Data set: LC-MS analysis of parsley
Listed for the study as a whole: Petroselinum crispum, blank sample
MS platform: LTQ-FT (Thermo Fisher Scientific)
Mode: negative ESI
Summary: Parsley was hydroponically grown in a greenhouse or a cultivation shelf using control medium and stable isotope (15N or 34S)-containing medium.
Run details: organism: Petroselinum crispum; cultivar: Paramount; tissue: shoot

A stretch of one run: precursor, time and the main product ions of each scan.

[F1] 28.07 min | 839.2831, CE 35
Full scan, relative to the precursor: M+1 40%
```text
330.145 : 39%
443.307 : 64%
534.128 : 23%
558.996 : 35%
581.501 : 46%
611.216 : 34%
625.455 : 30%
646.150 : 48%
677.431 : 79%
688.954 : 26%
693.011 : 100%
739.136 : 21%
767.016 : 39%
779.569 : 84%
794.354 : 39%
795.207 : 49%
809.631 : 21%
821.587 : 31%
```

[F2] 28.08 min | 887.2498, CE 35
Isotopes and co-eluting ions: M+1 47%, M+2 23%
```text
424.987 : 16%
427.399 : 9%
443.162 : 100%
481.370 : 8%
516.351 : 5%
627.185 : 10%
663.218 : 17%
680.258 : 16%
683.872 : 5%
707.229 : 5%
713.464 : 14%
731.342 : 14%
751.251 : 17%
754.245 : 3%
795.622 : 5%
813.407 : 5%
821.415 : 13%
839.470 : 36%
841.286 : 18%
842.871 : 7%
855.349 : 3%
857.521 : 4%
866.948 : 8%
868.063 : 31%
869.095 : 47%
```

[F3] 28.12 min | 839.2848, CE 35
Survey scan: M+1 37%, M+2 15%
```text
343.197 : 54%
345.113 : 29%
383.039 : 55%
443.458 : 52%
463.248 : 48%
495.433 : 37%
497.959 : 27%
515.105 : 19%
523.321 : 28%
534.199 : 41%
663.248 : 36%
675.522 : 92%
700.855 : 19%
705.314 : 19%
707.463 : 39%
761.370 : 23%
791.506 : 64%
792.853 : 33%
795.335 : 68%
819.504 : 41%
820.692 : 100%
821.419 : 72%
```

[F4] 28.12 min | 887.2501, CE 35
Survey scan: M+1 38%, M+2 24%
```text
316.911 : 18%
341.052 : 9%
424.934 : 8%
441.085 : 9%
443.325 : 100%
486.171 : 8%
498.199 : 7%
557.179 : 6%
573.187 : 10%
649.308 : 13%
707.212 : 5%
720.132 : 10%
730.075 : 6%
800.166 : 23%
821.376 : 7%
839.539 : 9%
840.707 : 10%
842.173 : 20%
856.594 : 7%
868.572 : 70%
869.234 : 11%
```

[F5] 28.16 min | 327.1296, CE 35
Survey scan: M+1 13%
```text
101.118 : 5%
131.005 : 4%
149.808 : 3%
163.170 : 3%
165.086 : 87%
196.056 : 5%
197.224 : 4%
201.242 : 4%
205.162 : 3%
207.004 : 2%
222.811 : 3%
226.989 : 8%
235.199 : 2%
237.193 : 20%
240.253 : 9%
241.092 : 4%
253.282 : 4%
260.973 : 1%
269.060 : 3%
281.178 : 100%
283.194 : 16%
286.007 : 4%
299.206 : 14%
300.982 : 6%
308.258 : 14%
309.280 : 39%
311.782 : 10%
```

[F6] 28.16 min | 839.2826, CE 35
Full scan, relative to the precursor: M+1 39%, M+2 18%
```text
265.140 : 12%
345.130 : 8%
443.418 : 10%
453.191 : 17%
475.097 : 15%
557.112 : 13%
600.172 : 57%
625.238 : 23%
636.112 : 23%
645.286 : 19%
665.331 : 28%
667.296 : 13%
693.327 : 38%
710.073 : 21%
777.351 : 18%
792.512 : 29%
795.380 : 53%
821.318 : 100%
```

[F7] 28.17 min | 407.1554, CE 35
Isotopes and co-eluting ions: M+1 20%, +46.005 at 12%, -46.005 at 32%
```text
161.033 : 4%
163.168 : 4%
173.850 : 2%
179.994 : 2%
180.883 : 3%
190.963 : 2%
195.889 : 2%
207.190 : 4%
211.203 : 2%
235.252 : 2%
245.132 : 2%
264.153 : 1%
273.191 : 4%
275.052 : 15%
287.032 : 2%
293.197 : 9%
306.770 : 3%
317.332 : 6%
320.271 : 8%
323.233 : 3%
327.058 : 2%
329.219 : 3%
331.129 : 7%
335.117 : 6%
342.149 : 2%
343.022 : 4%
345.195 : 3%
346.908 : 15%
361.179 : 100%
362.019 : 3%
363.252 : 20%
365.009 : 2%
369.227 : 2%
371.201 : 6%
387.111 : 11%
388.953 : 16%
```

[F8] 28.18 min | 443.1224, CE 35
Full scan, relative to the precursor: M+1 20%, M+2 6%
```text
157.009 : 3%
175.003 : 3%
251.139 : 2%
253.135 : 6%
349.016 : 1%
357.149 : 3%
358.268 : 5%
365.217 : 2%
385.083 : 2%
399.105 : 4%
401.085 : 1%
409.204 : 2%
425.183 : 2%
426.160 : 20%
427.191 : 100%
```

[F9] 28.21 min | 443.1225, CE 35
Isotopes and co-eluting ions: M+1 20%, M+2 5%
```text
156.972 : 3%
175.012 : 3%
233.066 : 1%
249.107 : 2%
251.148 : 9%
363.175 : 2%
383.084 : 2%
397.244 : 2%
407.167 : 3%
425.150 : 100%
```

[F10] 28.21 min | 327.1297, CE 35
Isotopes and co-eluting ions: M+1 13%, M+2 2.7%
```text
121.159 : 3%
130.938 : 1%
136.013 : 2%
150.055 : 5%
163.082 : 2%
164.961 : 45%
178.826 : 5%
181.147 : 2%
183.987 : 2%
191.015 : 2%
195.888 : 5%
205.105 : 4%
209.033 : 2%
210.886 : 4%
213.200 : 2%
220.896 : 5%
225.011 : 4%
234.946 : 6%
237.136 : 7%
239.069 : 1%
247.081 : 2%
251.188 : 2%
255.282 : 2%
257.954 : 3%
263.233 : 2%
265.977 : 2%
270.233 : 2%
279.128 : 4%
281.180 : 100%
283.100 : 7%
284.090 : 7%
285.101 : 4%
297.120 : 6%
309.158 : 29%
312.239 : 3%
313.020 : 2%
```

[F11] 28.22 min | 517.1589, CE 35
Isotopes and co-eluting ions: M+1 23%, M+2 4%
```text
157.045 : 2%
289.027 : 1%
305.150 : 3%
307.159 : 3%
323.122 : 18%
419.173 : 4%
437.171 : 2%
457.170 : 2%
463.143 : 2%
471.030 : 1%
481.181 : 9%
499.129 : 100%
```

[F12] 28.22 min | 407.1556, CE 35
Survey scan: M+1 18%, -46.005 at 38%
```text
132.859 : 1%
151.037 : 1%
161.133 : 2%
178.889 : 1%
180.961 : 2%
184.123 : 1%
207.011 : 2%
217.204 : 2%
223.265 : 1%
275.211 : 2%
286.890 : 2%
290.088 : 1%
293.021 : 4%
307.020 : 2%
317.184 : 1%
325.364 : 2%
329.319 : 1%
331.222 : 22%
335.253 : 3%
343.205 : 2%
347.230 : 2%
361.187 : 100%
363.192 : 6%
389.247 : 3%
```

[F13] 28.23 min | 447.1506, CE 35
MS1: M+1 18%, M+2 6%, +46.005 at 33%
```text
191.047 : 2%
233.053 : 2%
293.031 : 44%
353.148 : 5%
403.080 : 1%
429.172 : 100%
```

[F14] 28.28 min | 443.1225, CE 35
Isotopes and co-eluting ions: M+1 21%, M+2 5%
```text
157.009 : 3%
175.065 : 3%
233.052 : 2%
249.152 : 2%
251.042 : 8%
363.149 : 2%
383.181 : 2%
397.348 : 1%
407.213 : 3%
425.173 : 100%
```

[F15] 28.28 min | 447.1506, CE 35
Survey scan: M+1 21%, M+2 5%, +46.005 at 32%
```text
149.030 : 1%
191.116 : 1%
233.181 : 3%
293.057 : 49%
353.124 : 5%
429.135 : 100%
```

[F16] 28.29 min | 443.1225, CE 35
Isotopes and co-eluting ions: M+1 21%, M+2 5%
```text
157.064 : 3%
158.034 : 1%
175.073 : 1%
234.244 : 1%
250.113 : 1%
251.097 : 4%
252.115 : 6%
348.205 : 2%
357.157 : 9%
364.215 : 2%
384.218 : 2%
408.193 : 4%
425.177 : 11%
426.140 : 100%
```

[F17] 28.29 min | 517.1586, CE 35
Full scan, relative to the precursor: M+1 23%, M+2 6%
```text
157.000 : 2%
287.236 : 1%
305.214 : 3%
307.094 : 2%
323.173 : 21%
419.164 : 5%
437.239 : 2%
457.305 : 1%
463.260 : 2%
471.214 : 2%
481.217 : 11%
499.160 : 100%
```

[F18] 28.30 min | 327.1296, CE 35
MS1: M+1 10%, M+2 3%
```text
147.188 : 3%
150.116 : 5%
153.860 : 7%
160.889 : 10%
163.122 : 17%
165.055 : 100%
171.145 : 3%
174.868 : 4%
186.067 : 3%
207.238 : 4%
213.111 : 10%
222.208 : 10%
223.088 : 16%
227.100 : 3%
227.854 : 5%
265.241 : 5%
279.246 : 3%
281.151 : 96%
282.959 : 23%
284.177 : 10%
297.208 : 5%
300.167 : 3%
309.224 : 74%
310.135 : 7%
312.285 : 27%
```

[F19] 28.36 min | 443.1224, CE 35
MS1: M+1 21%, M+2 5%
```text
143.009 : 1%
156.991 : 3%
174.988 : 3%
233.024 : 1%
249.078 : 2%
251.133 : 7%
347.077 : 1%
363.299 : 2%
383.155 : 2%
397.247 : 2%
407.120 : 3%
425.147 : 100%
```

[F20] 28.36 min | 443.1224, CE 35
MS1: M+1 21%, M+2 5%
```text
143.166 : 2%
157.042 : 5%
174.993 : 5%
233.034 : 2%
249.096 : 3%
250.124 : 1%
251.100 : 11%
252.149 : 6%
347.205 : 1%
348.194 : 1%
357.181 : 14%
363.189 : 2%
364.153 : 3%
383.022 : 2%
384.129 : 3%
407.229 : 2%
408.284 : 4%
425.249 : 95%
426.201 : 100%
```

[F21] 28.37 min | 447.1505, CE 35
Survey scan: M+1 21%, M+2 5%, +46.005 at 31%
```text
191.030 : 1%
233.018 : 3%
293.075 : 46%
353.268 : 4%
429.074 : 100%
```

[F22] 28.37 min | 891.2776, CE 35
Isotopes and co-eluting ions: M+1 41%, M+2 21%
```text
398.932 : 24%
429.159 : 9%
443.185 : 62%
464.895 : 15%
472.976 : 6%
495.828 : 12%
509.269 : 8%
527.101 : 12%
567.257 : 7%
568.960 : 6%
714.342 : 11%
716.959 : 17%
787.182 : 18%
800.391 : 7%
815.976 : 9%
816.694 : 14%
821.217 : 27%
854.988 : 9%
872.568 : 32%
873.324 : 100%
```

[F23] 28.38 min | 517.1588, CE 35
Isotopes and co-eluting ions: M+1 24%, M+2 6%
```text
157.034 : 1%
175.009 : 1%
287.097 : 2%
289.173 : 1%
305.152 : 5%
307.187 : 3%
323.231 : 17%
419.297 : 4%
421.125 : 1%
437.184 : 3%
457.229 : 2%
463.187 : 1%
471.238 : 2%
481.195 : 10%
499.134 : 100%
```

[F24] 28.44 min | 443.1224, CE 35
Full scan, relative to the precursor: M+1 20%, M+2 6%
```text
157.020 : 3%
174.909 : 2%
249.064 : 2%
250.144 : 2%
251.085 : 5%
252.157 : 6%
357.176 : 19%
364.132 : 2%
384.282 : 2%
408.212 : 4%
425.383 : 20%
426.217 : 100%
```

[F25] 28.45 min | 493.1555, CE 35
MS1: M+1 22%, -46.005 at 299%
```text
150.964 : 10%
188.778 : 10%
216.221 : 12%
263.270 : 26%
267.218 : 6%
273.302 : 9%
285.158 : 100%
285.930 : 8%
290.999 : 19%
293.329 : 17%
301.343 : 10%
308.128 : 17%
317.138 : 5%
318.110 : 10%
327.183 : 24%
328.359 : 15%
330.239 : 28%
331.167 : 24%
362.271 : 13%
363.292 : 11%
372.307 : 21%
373.188 : 98%
377.172 : 20%
403.183 : 22%
418.383 : 8%
421.122 : 14%
427.441 : 12%
446.828 : 44%
449.267 : 38%
454.950 : 7%
457.240 : 23%
459.085 : 6%
462.312 : 19%
473.114 : 9%
475.261 : 53%
476.129 : 14%
```

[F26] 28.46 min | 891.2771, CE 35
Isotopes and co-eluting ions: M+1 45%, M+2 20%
```text
361.169 : 5%
443.148 : 38%
517.012 : 16%
543.696 : 6%
557.451 : 6%
567.381 : 8%
589.166 : 20%
623.577 : 8%
625.205 : 6%
690.193 : 8%
694.234 : 8%
808.686 : 9%
831.150 : 17%
861.522 : 49%
873.119 : 100%
```

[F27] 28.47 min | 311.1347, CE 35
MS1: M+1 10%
```text
217.173 : 2%
224.937 : 1%
264.130 : 5%
265.166 : 100%
267.120 : 3%
293.236 : 3%
```

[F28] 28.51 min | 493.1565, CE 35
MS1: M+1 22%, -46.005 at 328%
```text
148.905 : 12%
194.870 : 10%
251.242 : 5%
266.758 : 5%
270.836 : 17%
272.215 : 13%
281.920 : 5%
285.229 : 27%
291.243 : 5%
293.322 : 7%
315.149 : 9%
334.863 : 20%
343.392 : 12%
344.849 : 5%
350.122 : 8%
361.213 : 12%
364.219 : 27%
372.073 : 12%
373.226 : 43%
375.041 : 6%
377.128 : 21%
391.462 : 14%
403.267 : 13%
406.116 : 5%
409.253 : 10%
427.311 : 7%
433.233 : 9%
439.130 : 6%
446.872 : 23%
449.081 : 31%
457.313 : 9%
459.278 : 14%
462.220 : 10%
463.297 : 14%
473.235 : 7%
475.232 : 100%
```

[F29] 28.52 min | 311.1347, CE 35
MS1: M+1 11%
```text
127.033 : 1%
216.897 : 1%
225.164 : 2%
265.121 : 100%
267.132 : 3%
268.089 : 2%
269.102 : 2%
281.200 : 1%
283.048 : 1%
293.113 : 7%
296.216 : 1%
```

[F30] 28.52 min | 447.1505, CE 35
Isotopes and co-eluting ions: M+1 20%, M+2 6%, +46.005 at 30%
```text
233.016 : 2%
234.198 : 1%
293.083 : 21%
294.195 : 29%
353.091 : 2%
354.142 : 3%
430.102 : 100%
```

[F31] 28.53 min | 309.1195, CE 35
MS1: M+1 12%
```text
89.065 : 1%
101.043 : 5%
112.967 : 3%
118.948 : 12%
129.050 : 1%
143.033 : 8%
145.174 : 7%
146.051 : 17%
147.004 : 1%
161.052 : 7%
178.957 : 25%
181.097 : 3%
189.110 : 1%
217.085 : 33%
219.094 : 6%
225.008 : 7%
231.068 : 2%
237.135 : 6%
239.173 : 2%
243.216 : 6%
245.195 : 15%
248.990 : 2%
263.152 : 100%
265.127 : 5%
273.069 : 3%
281.172 : 4%
289.303 : 1%
291.057 : 4%
```

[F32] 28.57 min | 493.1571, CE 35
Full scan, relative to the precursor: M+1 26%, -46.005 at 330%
```text
141.025 : 8%
149.061 : 13%
160.976 : 8%
169.121 : 5%
178.990 : 6%
191.052 : 5%
197.064 : 6%
210.893 : 6%
249.283 : 4%
250.075 : 5%
250.993 : 5%
253.278 : 9%
263.179 : 7%
270.977 : 62%
291.136 : 13%
293.043 : 10%
310.915 : 5%
315.034 : 7%
327.299 : 6%
330.986 : 7%
337.131 : 5%
343.232 : 6%
367.135 : 8%
373.216 : 7%
377.039 : 5%
403.179 : 8%
404.997 : 8%
406.267 : 8%
417.329 : 4%
427.194 : 8%
447.156 : 17%
449.472 : 7%
450.231 : 4%
457.274 : 4%
459.452 : 8%
475.237 : 100%
```

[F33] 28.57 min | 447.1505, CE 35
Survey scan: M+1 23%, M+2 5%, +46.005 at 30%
```text
191.228 : 1%
234.126 : 2%
293.049 : 19%
294.203 : 25%
354.248 : 3%
430.148 : 100%
```

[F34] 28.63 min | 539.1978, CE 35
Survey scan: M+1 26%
```text
291.159 : 2%
363.313 : 2%
479.302 : 2%
493.322 : 100%
495.266 : 3%
503.244 : 1%
521.241 : 7%
```

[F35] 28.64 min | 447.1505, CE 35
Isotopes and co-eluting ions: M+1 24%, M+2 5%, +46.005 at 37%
```text
233.013 : 1%
293.074 : 17%
294.163 : 22%
353.235 : 2%
354.145 : 2%
430.092 : 100%
```

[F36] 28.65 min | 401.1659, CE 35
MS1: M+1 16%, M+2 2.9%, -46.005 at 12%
```text
181.196 : 2%
239.134 : 1%
253.026 : 1%
265.101 : 39%
325.087 : 25%
355.198 : 100%
383.019 : 3%
```

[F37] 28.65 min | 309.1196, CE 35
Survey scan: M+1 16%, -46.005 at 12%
```text
100.973 : 3%
112.943 : 2%
118.941 : 5%
130.901 : 1%
143.034 : 2%
145.068 : 1%
146.131 : 7%
161.031 : 2%
178.833 : 4%
217.203 : 12%
237.116 : 2%
239.110 : 1%
243.201 : 1%
245.286 : 8%
263.165 : 100%
265.225 : 2%
273.251 : 1%
281.130 : 2%
290.119 : 1%
```

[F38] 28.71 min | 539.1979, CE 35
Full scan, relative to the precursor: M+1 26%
```text
427.349 : 1%
493.246 : 100%
495.177 : 2%
521.302 : 2%
```

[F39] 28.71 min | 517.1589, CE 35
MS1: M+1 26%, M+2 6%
```text
156.896 : 2%
174.966 : 2%
305.165 : 3%
307.068 : 3%
323.200 : 20%
419.299 : 3%
421.194 : 2%
437.174 : 3%
445.251 : 1%
457.258 : 3%
463.186 : 2%
471.191 : 2%
481.214 : 8%
499.160 : 100%
```

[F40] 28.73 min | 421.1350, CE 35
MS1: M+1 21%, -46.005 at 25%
```text
161.075 : 1%
168.965 : 2%
214.867 : 2%
279.228 : 1%
306.161 : 5%
323.288 : 2%
327.080 : 27%
331.109 : 1%
333.330 : 2%
347.234 : 1%
357.038 : 30%
360.256 : 1%
361.059 : 1%
374.343 : 9%
375.093 : 100%
383.263 : 1%
403.299 : 3%
405.889 : 5%
```
